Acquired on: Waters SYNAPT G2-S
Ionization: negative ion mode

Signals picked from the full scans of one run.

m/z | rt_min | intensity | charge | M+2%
463.164 | 1.33 | 8.1e2 | - | -
514.182 | 1.33 | 7.5e2 | 1 | -
494.197 | 1.33 | 6.1e2 | - | -
667.259 | 1.33 | 4.2e2 | - | -
616.242 | 1.33 | 3.7e2 | - | -
243.104 | 1.35 | 7.1e2 | - | -
548.253 | 1.35 | 5.5e2 | - | -
650.157 | 1.35 | 5.0e2 | - | -
374.974 | 1.35 | 4.2e2 | - | -
578.178 | 1.35 | 4.1e2 | - | -
429.094 | 1.35 | 3.7e2 | - | -
378.074 | 1.35 | 3.4e2 | - | -
199.078 | 1.37 | 1.4e3 | 1 | -
276.018 | 1.37 | 8.0e2 | - | -
411.087 | 1.37 | 7.0e2 | - | -
878.362 | 1.37 | 4.9e2 | - | -
565.068 | 1.37 | 4.3e2 | - | -
861.269 | 1.37 | 4.0e2 | - | -
702.166 | 1.37 | 3.8e2 | - | -
481.108 | 1.39 | 7.6e2 | - | -
623.100 | 1.39 | 7.0e2 | 1 | -
477.097 | 1.39 | 6.3e2 | - | -
279.994 | 1.39 | 5.7e2 | - | -
735.243 | 1.39 | 4.3e2 | - | -
219.983 | 1.39 | 4.3e2 | - | -
188.046 | 1.40 | 2.2e3 | - | -
250.045 | 1.40 | 8.0e2 | - | -
340.014 | 1.40 | 5.7e2 | - | -
498.076 | 1.40 | 5.0e2 | - | -
497.081 | 1.40 | 4.3e2 | - | -
240.871 | 1.40 | 3.9e2 | - | -
315.101 | 1.42 | 1.2e3 | - | -
476.091 | 1.42 | 1.1e3 | - | -
793.273 | 1.42 | 7.5e2 | 1 | -
351.078 | 1.42 | 6.2e2 | - | -
562.184 | 1.42 | 4.9e2 | - | -
493.090 | 1.42 | 4.8e2 | - | -
889.445 | 1.42 | 4.6e2 | - | -
272.018 | 1.42 | 3.9e2 | - | -
572.214 | 1.44 | 3.4e3 | - | -
